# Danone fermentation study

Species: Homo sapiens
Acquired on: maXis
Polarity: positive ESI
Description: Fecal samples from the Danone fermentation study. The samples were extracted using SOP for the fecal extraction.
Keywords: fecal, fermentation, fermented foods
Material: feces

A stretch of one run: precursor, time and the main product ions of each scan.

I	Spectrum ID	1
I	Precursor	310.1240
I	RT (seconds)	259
# m/z;intensity
95.085;7
100.022;32
116.014;23
118.014;6
118.031;37
149.096;5
165.125;7
166.956;100
167.954;6
184.970;14
197.997;13
205.122;10
223.018;21
254.057;15
275.205;12
279.088;6
293.212;9
310.122;27

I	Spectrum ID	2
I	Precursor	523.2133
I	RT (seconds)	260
# m/z;intensity
117.070;6
131.085;7
153.052;6
159.132;6
181.123;6
193.938;6
201.126;8
223.202;6
283.133;10
340.660;7
403.167;14
404.178;10
463.188;17
503.296;8
520.281;10
521.242;8
521.334;8
523.219;100

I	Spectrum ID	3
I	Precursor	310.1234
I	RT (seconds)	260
# m/z;intensity
82.990;5
100.021;42
116.017;47
118.032;39
139.054;4
166.956;100
167.957;6
184.966;16
187.110;4
197.997;9
223.019;31
254.063;13
255.064;4
275.200;4
279.082;12
293.208;5
308.189;3
310.121;31

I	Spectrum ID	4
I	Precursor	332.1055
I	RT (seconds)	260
# m/z;intensity
105.031;9
136.078;2
140.015;43
149.059;61
150.063;8
151.068;3
155.111;2
162.951;2
177.028;29
178.029;3
185.029;3
189.971;3
193.087;2
195.043;6
277.044;2
294.218;2
314.269;3
332.106;100

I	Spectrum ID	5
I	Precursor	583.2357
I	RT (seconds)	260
# m/z;intensity
117.062;5
123.119;4
143.085;13
201.131;14
223.127;4
255.154;4
267.163;6
332.092;7
337.094;4
365.128;5
371.202;5
374.204;4
400.745;4
403.167;8
463.195;26
523.215;23
581.368;5
583.239;100

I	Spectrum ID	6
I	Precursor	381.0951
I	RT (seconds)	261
# m/z;intensity
93.067;6
118.921;7
119.083;8
127.114;10
148.121;6
179.001;8
217.069;6
225.111;6
227.034;6
233.078;11
289.146;7
324.017;7
349.216;7
363.703;7
365.191;8
379.137;7
379.209;9
381.097;100

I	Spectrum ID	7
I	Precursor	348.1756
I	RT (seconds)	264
# m/z;intensity
84.961;48
95.047;55
108.086;52
165.077;55
170.056;52
177.062;52
179.003;93
198.028;50
211.043;48
216.061;54
242.991;48
274.147;50
275.075;63
281.925;52
296.098;50
324.129;59
331.196;64
348.178;100

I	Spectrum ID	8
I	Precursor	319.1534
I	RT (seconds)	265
# m/z;intensity
81.070;7
83.051;7
85.096;9
93.069;8
99.046;9
102.061;9
105.033;30
124.032;8
149.040;9
161.105;7
206.024;9
223.075;10
224.073;11
233.765;11
237.164;8
275.115;10
298.131;11
319.150;100

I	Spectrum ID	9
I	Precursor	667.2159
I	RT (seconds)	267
# m/z;intensity
121.031;1
331.171;1
337.105;51
338.109;12
339.111;2
353.099;100
354.101;17
355.101;4

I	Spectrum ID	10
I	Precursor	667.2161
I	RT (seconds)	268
# m/z;intensity
335.187;1
335.225;1
337.039;1
337.106;43
338.108;10
353.099;100
354.102;15
355.099;2

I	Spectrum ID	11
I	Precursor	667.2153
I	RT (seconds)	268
# m/z;intensity
105.036;2
133.103;2
239.124;2
245.153;2
247.838;2
252.130;2
271.140;2
296.138;2
315.077;2
337.057;2
337.104;71
338.108;14
349.168;2
353.099;100
354.102;18
355.109;3
453.197;2
665.391;2

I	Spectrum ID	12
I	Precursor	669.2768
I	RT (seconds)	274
# m/z;intensity
154.075;6
227.143;10
323.078;5
335.184;4
337.102;100
338.106;24
339.109;5
353.099;72
353.235;5
354.102;15
355.106;5
429.191;7
489.208;10
549.232;7
609.251;18
610.263;4
667.306;7
669.270;91

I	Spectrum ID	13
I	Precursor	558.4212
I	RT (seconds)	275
# m/z;intensity
117.082;23
131.072;19
143.106;21
165.133;15
175.133;50
211.110;19
245.138;24
297.148;19
337.104;100
338.106;38
350.270;19
371.079;18
400.204;18
482.237;18
541.390;67
542.398;22
543.289;17
558.425;76

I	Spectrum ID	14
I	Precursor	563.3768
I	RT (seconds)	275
# m/z;intensity
144.077;1
194.136;1
211.113;1
227.126;2
244.097;1
337.103;2
353.098;1
354.104;2
409.077;1
420.872;1
437.093;1
447.282;1
525.283;1
545.325;2
549.283;1
561.298;2
561.351;1
563.376;100

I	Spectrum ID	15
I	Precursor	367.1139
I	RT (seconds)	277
# m/z;intensity
119.086;2
123.077;2
133.099;2
150.064;3
187.150;3
193.090;3
195.093;2
214.997;2
217.922;3
219.132;2
226.206;3
232.142;2
238.929;3
365.065;5
365.138;100
365.191;13
365.229;9
365.257;4

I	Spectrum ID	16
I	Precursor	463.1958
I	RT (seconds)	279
# m/z;intensity
89.909;2
105.034;2
178.109;2
227.127;3
233.072;2
233.098;2
277.136;2
285.161;2
296.099;3
321.147;2
333.149;2
347.107;8
348.126;2
445.283;2
447.301;3
461.221;7
461.296;3
463.194;100

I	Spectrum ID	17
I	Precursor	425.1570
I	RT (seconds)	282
# m/z;intensity
99.042;9
157.099;11
184.136;9
198.999;8
233.076;8
233.167;8
245.154;9
271.181;12
279.063;8
285.161;8
288.097;9
325.161;9
339.243;8
373.296;10
385.184;12
396.097;8
401.084;9
425.159;100

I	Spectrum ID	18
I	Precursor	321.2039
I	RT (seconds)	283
# m/z;intensity
137.061;6
141.049;6
159.081;6
173.131;8
188.069;12
190.905;7
199.060;7
215.018;8
223.131;7
240.096;8
245.074;7
266.881;12
281.150;7
285.187;7
303.193;7
319.188;16
319.219;15
321.204;100

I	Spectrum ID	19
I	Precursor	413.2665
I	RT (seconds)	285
# m/z;intensity
100.048;9
128.074;9
149.062;13
153.124;8
238.187;8
247.131;9
267.093;9
271.225;11
318.987;7
323.310;8
333.090;7
377.292;7
379.254;12
383.754;8
409.749;10
411.141;8
411.274;10
413.270;100

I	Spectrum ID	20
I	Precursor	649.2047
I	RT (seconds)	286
# m/z;intensity
149.060;2
227.132;1
335.089;18
336.096;5
337.040;2
337.104;100
337.245;1
338.110;17
339.110;2

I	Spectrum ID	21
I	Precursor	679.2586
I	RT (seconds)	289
# m/z;intensity
172.072;2
211.100;2
243.098;2
293.186;2
330.170;2
335.214;3
337.070;3
337.104;57
338.108;9
365.135;100
365.918;2
366.138;18
367.118;2
367.145;3
377.176;2
450.671;2
677.314;3
677.397;2

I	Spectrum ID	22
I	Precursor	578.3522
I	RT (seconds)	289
# m/z;intensity
175.156;6
191.153;7
208.135;7
259.130;9
261.108;40
262.113;10
271.168;7
279.224;9
337.104;100
338.107;19
365.135;36
366.141;9
472.230;7
525.318;7
544.249;7
575.314;9
576.344;10
578.353;8

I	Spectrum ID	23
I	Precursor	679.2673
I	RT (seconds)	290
# m/z;intensity
81.068;2
149.060;3
159.083;2
243.102;3
337.105;41
337.229;2
338.102;10
339.116;4
365.031;2
365.135;100
365.859;3
366.138;21
367.148;5
369.129;2
487.083;2
641.393;2
658.471;3
677.439;4

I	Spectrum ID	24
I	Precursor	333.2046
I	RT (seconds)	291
# m/z;intensity
93.070;4
98.986;2
105.033;6
106.026;2
133.100;2
139.028;3
149.060;100
150.062;14
151.067;3
186.043;3
197.783;3
217.121;7
223.090;2
252.044;3
277.148;3
331.191;2
331.224;5
333.203;57

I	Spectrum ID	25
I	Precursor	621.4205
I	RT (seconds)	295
# m/z;intensity
147.121;2
149.057;3
156.105;3
185.130;2
197.015;3
233.082;4
304.116;2
307.096;4
307.187;4
335.197;3
337.113;3
365.133;2
367.148;3
381.133;2
447.241;3
602.360;2
619.383;3
621.422;100

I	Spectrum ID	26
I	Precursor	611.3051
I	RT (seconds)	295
# m/z;intensity
81.074;9
113.097;13
210.917;9
227.130;12
271.176;10
303.941;12
337.102;12
351.205;12
361.029;10
365.139;10
411.246;10
423.193;16
424.088;10
442.816;11
609.223;10
609.326;21
609.381;12
611.307;100

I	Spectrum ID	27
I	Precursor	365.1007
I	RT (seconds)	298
# m/z;intensity
95.050;3
95.087;2
112.118;2
119.008;2
149.059;3
163.026;2
181.124;3
244.097;3
253.084;3
275.160;2
291.153;2
305.244;2
323.086;3
329.153;2
348.146;2
363.091;3
363.216;5
365.105;100

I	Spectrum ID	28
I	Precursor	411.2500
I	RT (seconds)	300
# m/z;intensity
149.059;5
152.070;3
195.096;3
199.117;3
207.088;3
216.156;3
235.064;4
235.197;3
257.040;4
257.070;4
296.842;3
345.088;3
377.275;3
395.292;6
399.070;3
404.058;3
409.308;3
411.252;100

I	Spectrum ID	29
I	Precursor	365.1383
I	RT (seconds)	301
# m/z;intensity
111.116;1
131.917;1
134.984;3
135.085;1
141.097;2
152.996;6
162.974;5
180.989;19
181.990;2
211.090;2
227.057;1
227.170;1
255.060;4
306.168;2
311.118;3
343.191;2
363.186;2
365.136;100

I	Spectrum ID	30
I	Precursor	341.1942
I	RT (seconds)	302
# m/z;intensity
105.030;23
107.085;10
145.051;7
163.075;100
164.083;16
183.071;15
189.158;8
192.016;7
193.124;7
206.170;7
217.016;6
259.141;6
276.148;8
277.109;6
281.172;6
307.227;9
339.103;21
341.194;30

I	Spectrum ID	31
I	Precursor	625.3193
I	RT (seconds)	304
# m/z;intensity
113.065;1
125.099;2
155.011;2
189.104;2
209.132;2
211.096;3
245.944;2
247.932;2
265.148;2
286.294;2
324.147;3
381.186;2
437.215;21
438.220;4
451.264;2
622.022;4
623.041;2
625.322;100

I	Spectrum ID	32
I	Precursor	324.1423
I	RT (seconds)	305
# m/z;intensity
81.068;9
109.098;12
110.033;7
123.119;17
135.039;7
137.101;8
155.033;79
157.017;7
191.109;8
195.019;9
196.097;9
210.109;7
255.912;7
277.138;51
281.077;8
305.229;7
306.319;7
324.144;100

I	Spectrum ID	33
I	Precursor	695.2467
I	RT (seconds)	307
# m/z;intensity
155.112;2
325.145;2
334.157;2
335.220;7
336.215;2
337.102;19
338.109;4
347.182;2
369.205;2
381.053;3
381.131;100
382.133;29
383.137;5
383.206;2
387.239;2
495.364;2
692.393;2
693.326;2

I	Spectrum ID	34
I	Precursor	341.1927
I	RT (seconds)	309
# m/z;intensity
105.033;25
121.103;3
153.060;4
163.075;71
164.074;5
185.031;3
198.083;5
207.065;4
226.076;3
243.055;3
266.879;3
289.226;3
310.208;3
321.183;3
321.218;5
333.712;3
339.119;10
341.195;100

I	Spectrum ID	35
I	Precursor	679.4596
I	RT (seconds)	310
# m/z;intensity
321.110;2
321.206;2
335.224;4
337.107;42
338.108;12
341.201;2
351.181;2
353.273;3
363.118;9
364.211;2
365.136;86
365.225;2
366.139;22
367.145;5
381.139;2
676.388;2
677.444;3
679.463;100

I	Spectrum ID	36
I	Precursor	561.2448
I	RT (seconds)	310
# m/z;intensity
141.031;10
187.056;15
199.149;12
209.158;13
217.076;10
233.087;12
244.111;11
245.077;11
277.156;11
381.119;16
441.199;17
501.218;10
502.224;12
531.333;10
558.305;10
559.264;11
559.315;26
561.246;100

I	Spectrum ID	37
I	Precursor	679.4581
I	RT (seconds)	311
# m/z;intensity
175.098;3
195.100;2
319.185;2
335.220;14
337.104;38
338.110;7
339.112;4
353.279;3
363.119;11
364.127;5
365.080;3
365.135;76
366.140;16
367.147;8
367.207;3
369.263;2
677.447;3
679.463;100

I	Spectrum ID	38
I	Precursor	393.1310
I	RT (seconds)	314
# m/z;intensity
127.112;7
153.021;10
161.098;9
173.079;14
176.152;7
213.123;9
217.058;7
223.090;7
233.084;9
239.136;7
263.116;7
275.123;13
335.160;7
345.127;10
345.829;7
374.288;8
391.208;11
393.131;100

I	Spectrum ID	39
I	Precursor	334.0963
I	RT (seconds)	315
# m/z;intensity
105.033;11
149.059;100
150.063;13
179.001;1
197.013;2
215.023;2
334.096;15

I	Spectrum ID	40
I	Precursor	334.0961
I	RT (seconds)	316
# m/z;intensity
105.033;10
149.060;100
150.063;13
151.065;1
179.002;2
197.013;2
215.022;2
334.098;15

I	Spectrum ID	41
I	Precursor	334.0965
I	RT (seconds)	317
# m/z;intensity
105.033;12
149.060;100
150.063;14
151.067;1
179.002;2
197.012;4
215.023;4
285.065;2
334.096;24

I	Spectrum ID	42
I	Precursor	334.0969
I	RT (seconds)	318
# m/z;intensity
105.034;13
106.037;1
149.060;100
150.063;11
151.066;1
179.001;3
197.013;3
215.022;6
267.054;1
285.064;1
334.097;29

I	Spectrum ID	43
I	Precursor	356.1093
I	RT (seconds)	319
# m/z;intensity
105.033;18
109.102;3
147.120;4
149.060;100
150.066;4
159.119;2
161.134;3
178.999;4
195.136;3
197.012;7
215.180;2
217.061;2
247.162;2
285.063;4
293.069;2
311.082;4
337.235;3
356.110;33

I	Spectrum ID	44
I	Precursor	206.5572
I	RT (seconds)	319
# m/z;intensity
77.039;6
81.023;5
95.048;7
105.034;100
106.038;8
117.004;9
124.089;5
125.072;6
134.989;8
148.089;4
150.985;5
151.980;4
165.113;31
178.999;13
195.049;43
196.048;5
197.012;34
204.057;16

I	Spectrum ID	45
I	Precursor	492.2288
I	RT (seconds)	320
# m/z;intensity
105.033;10
149.060;21
150.067;1
160.991;2
179.002;4
197.013;4
215.022;5
267.054;2
273.079;1
285.065;2
334.097;100
335.100;10
335.166;1
336.094;3
371.081;4
389.089;2
475.107;9
476.110;3

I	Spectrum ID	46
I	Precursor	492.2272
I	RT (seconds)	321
# m/z;intensity
105.033;10
149.059;19
150.060;2
160.989;4
179.001;6
197.013;6
215.022;5
267.051;2
285.065;2
334.097;100
335.101;10
335.170;2
336.093;2
345.066;1
371.080;4
389.091;3
475.105;10
476.113;3

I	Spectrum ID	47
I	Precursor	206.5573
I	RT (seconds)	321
# m/z;intensity
77.038;5
83.059;5
91.054;5
105.032;100
135.113;4
148.091;13
150.983;6
160.992;6
165.115;15
166.095;5
179.000;10
189.166;4
191.036;4
195.044;14
196.048;4
196.122;4
197.012;17
204.057;13

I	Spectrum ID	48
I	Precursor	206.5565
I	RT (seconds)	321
# m/z;intensity
81.040;6
84.043;6
96.047;5
105.033;100
117.004;5
123.115;6
126.128;5
150.977;7
151.985;6
165.114;23
166.101;24
179.001;12
195.053;24
196.103;6
197.009;45
204.055;9
204.839;7
204.970;6

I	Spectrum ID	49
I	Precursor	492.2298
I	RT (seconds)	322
# m/z;intensity
105.033;11
149.060;21
150.063;5
160.993;3
179.001;5
197.012;7
215.024;9
249.048;1
267.053;3
285.069;2
333.151;1
334.097;100
335.100;13
336.099;4
371.078;3
389.088;3
475.105;9
476.106;2

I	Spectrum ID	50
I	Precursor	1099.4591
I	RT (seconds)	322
# m/z;intensity
171.118;3
337.091;2
417.250;5
477.264;3
537.293;3
679.309;2
739.329;4
799.352;5
799.394;3
859.375;6
919.399;4
920.394;5
979.416;5
980.410;6
1039.432;8
1040.438;4
1095.506;2
1099.457;100

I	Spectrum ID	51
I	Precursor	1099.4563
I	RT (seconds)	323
# m/z;intensity
131.085;2
157.099;2
183.117;2
417.245;4
537.291;2
619.287;2
739.337;4
740.322;2
859.391;3
860.368;2
919.397;5
979.425;3
980.424;2
981.441;2
1039.442;7
1040.442;4
1041.432;3
1099.459;100

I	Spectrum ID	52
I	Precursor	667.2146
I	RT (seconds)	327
# m/z;intensity
233.080;3
337.104;100
337.232;4
338.108;17
339.110;3
339.250;11
340.254;1
353.099;9
354.100;2
355.216;3
373.229;4
391.236;1
665.351;1

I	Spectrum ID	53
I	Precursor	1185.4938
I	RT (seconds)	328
# m/z;intensity
167.087;4
175.111;2
179.083;2
243.122;2
443.252;3
503.274;4
624.345;2
705.324;3
765.352;4
887.402;3
1005.430;6
1006.443;5
1065.450;9
1066.447;9
1125.473;13
1126.484;7
1127.456;5
1185.498;100

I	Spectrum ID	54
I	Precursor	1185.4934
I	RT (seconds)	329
# m/z;intensity
128.062;2
171.120;2
183.109;3
185.097;2
705.338;3
765.359;3
825.370;4
885.390;5
886.400;3
945.408;7
1005.436;9
1006.466;4
1065.454;10
1066.462;5
1125.477;17
1126.492;8
1127.469;3
1185.493;100

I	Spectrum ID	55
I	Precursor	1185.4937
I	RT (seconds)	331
# m/z;intensity
169.101;4
205.104;4
443.251;3
503.274;5
504.283;3
564.298;5
645.307;4
885.388;7
886.380;5
945.407;7
946.407;4
1005.433;6
1065.453;14
1066.452;7
1125.466;9
1126.472;9
1127.475;4
1185.493;100

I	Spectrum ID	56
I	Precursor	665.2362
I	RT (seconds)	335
# m/z;intensity
89.060;1
242.286;1
335.122;1
337.106;48
338.107;9
339.112;3
351.120;100
352.122;23
353.129;3
565.231;1

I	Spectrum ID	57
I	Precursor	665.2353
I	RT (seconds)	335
# m/z;intensity
133.084;1
335.124;3
337.104;85
338.106;14
339.114;2
351.120;100
352.124;22
353.126;3
663.412;1

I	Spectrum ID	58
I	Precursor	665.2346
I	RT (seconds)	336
# m/z;intensity
133.084;1
335.128;1
337.105;80
338.108;16
339.110;4
351.120;100
352.080;1
352.124;20
353.131;3
365.141;1
662.410;1
663.437;4

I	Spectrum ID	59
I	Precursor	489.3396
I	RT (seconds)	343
# m/z;intensity
111.082;5
135.115;4
153.094;4
187.143;3
194.161;3
250.108;4
258.115;4
323.149;4
360.065;5
372.986;6
373.974;5
471.342;4
480.380;4
485.134;4
487.257;5
487.332;10
487.366;6
489.341;100

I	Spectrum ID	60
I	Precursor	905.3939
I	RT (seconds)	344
# m/z;intensity
145.094;9
227.062;9
335.192;11
431.218;9
480.972;20
485.243;15
570.032;10
605.214;11
605.275;11
607.294;11
631.427;9
665.245;9
665.301;18
824.586;10
845.373;33
846.385;15
902.543;9
905.387;100
